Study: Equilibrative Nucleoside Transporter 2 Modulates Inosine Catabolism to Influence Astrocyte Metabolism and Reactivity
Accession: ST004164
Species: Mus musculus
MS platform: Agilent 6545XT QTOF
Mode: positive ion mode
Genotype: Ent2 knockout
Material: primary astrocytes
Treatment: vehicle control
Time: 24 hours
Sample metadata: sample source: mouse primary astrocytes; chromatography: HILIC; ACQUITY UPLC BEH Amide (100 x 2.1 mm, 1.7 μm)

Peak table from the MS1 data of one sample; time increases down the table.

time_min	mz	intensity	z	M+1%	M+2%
8.20	101.060	3.7e2	-	-	-
8.21	1071.460	1.2e3	-	-	-
8.21	955.298	6.5e2	-	-	-
8.21	819.151	4.8e2	-	-	-
8.21	98.975	4.0e2	-	-	-
8.22	909.940	7.2e2	-	-	-
8.22	195.122	3.0e2	-	-	-
8.25	155.070	3.5e2	-	-	-
8.25	320.873	2.6e2	-	-	-
8.25	315.239	4.3e2	-	-	-
8.26	121.040	2.9e2	-	-	-
8.27	781.333	3.2e2	-	-	-
8.28	103.086	5.1e2	-	-	-
8.28	156.139	3.6e2	-	-	-
8.29	101.060	3.6e2	-	-	-
8.30	781.793	3.5e2	-	-	-
8.30	84.045	3.8e2	-	-	-
8.31	100.075	3.3e2	-	-	-
8.31	391.284	2.8e2	-	-	-
8.31	716.478	2.7e2	-	-	-
8.31	123.117	2.5e2	-	-	-
8.32	125.071	3.6e2	-	-	-
8.32	123.055	3.2e2	-	-	-
8.33	110.071	6.6e2	-	-	-
8.33	902.201	5.6e2	-	-	-
8.35	107.086	3.2e2	-	-	-
8.35	119.087	3.0e2	-	-	-
8.35	826.768	6.2e2	-	-	-
8.35	195.138	3.4e2	-	-	-
8.35	826.685	3.1e2	-	-	-
8.37	901.929	9.5e2	-	-	-
8.37	901.838	7.3e2	-	-	-
8.37	992.419	4.2e2	-	-	-
8.37	991.718	3.9e2	-	-	-
8.38	992.119	9.1e2	-	-	-
8.38	763.326	4.5e2	-	-	-
8.38	116.071	4.0e2	-	-	-
8.38	124.076	3.8e2	-	-	-
8.38	195.122	2.9e2	-	-	-
8.39	992.019	7.6e2	-	-	-
8.39	994.217	3.2e2	-	-	-
8.40	902.111	9.5e2	-	-	-
8.40	902.020	8.9e2	-	-	-
8.40	991.820	5.9e2	2	79	-
8.40	901.746	4.6e2	-	-	-
8.40	391.284	3.1e2	-	-	-
8.40	425.362	2.9e2	-	-	-
8.41	763.400	4.1e2	-	-	-
8.42	991.920	6.8e2	-	-	-
8.42	153.138	3.8e2	-	-	-
8.42	129.102	3.4e2	-	-	-
8.42	182.081	3.2e2	-	-	-
8.42	121.064	3.1e2	-	-	-
8.43	827.018	5.9e2	-	-	-
8.43	902.293	3.6e2	-	-	-
8.43	143.154	3.4e2	-	-	-
8.44	901.653	4.6e2	-	-	-
8.44	123.117	2.9e2	-	-	-
8.45	826.936	6.3e2	-	-	-
8.45	100.076	3.2e2	-	-	-
8.45	826.852	6.4e2	-	-	-
8.45	992.220	5.8e2	-	-	-
8.46	826.683	3.4e2	-	-	-
8.48	250.987	4.1e2	-	-	-
8.48	137.097	4.1e2	-	-	-
8.48	108.044	3.3e2	-	-	-
8.49	156.139	3.8e2	-	-	-
8.49	113.108	2.5e2	-	-	-
8.50	124.076	4.2e2	-	-	-
8.50	111.080	5.7e2	-	-	-
8.50	132.077	3.2e2	-	-	-
8.51	115.076	3.1e2	-	-	-
8.53	251.982	3.0e2	-	-	-
8.53	147.169	2.9e2	-	-	-
8.54	826.936	3.7e2	-	-	-
8.54	182.081	3.3e2	-	-	-
8.55	320.873	3.2e2	-	-	-
8.56	200.095	8.1e2	-	-	-
8.56	98.975	3.8e2	-	-	-
8.57	425.361	3.6e2	-	-	-
8.59	109.064	4.4e2	-	-	-
8.59	413.265	3.1e2	-	-	-
8.59	113.109	2.8e2	-	-	-
8.61	107.086	3.6e2	-	-	-
8.62	129.102	3.3e2	-	-	-
8.62	108.080	2.6e2	-	-	-
8.63	99.044	4.3e2	-	-	-
8.63	99.099	2.9e2	-	-	-
8.64	115.076	3.1e2	-	-	-
8.64	991.819	3.0e2	-	-	-
8.64	195.137	2.8e2	-	-	-
8.64	130.142	3.7e2	-	-	-
8.66	195.122	3.4e2	-	-	-
8.66	901.744	3.3e2	-	-	-
8.68	79.054	4.0e2	-	-	-
8.68	101.060	3.7e2	-	-	-
8.69	143.154	3.6e2	-	-	-
8.69	511.199	4.6e2	-	-	-
8.69	156.139	4.1e2	-	-	-
8.69	177.094	3.4e2	-	-	-
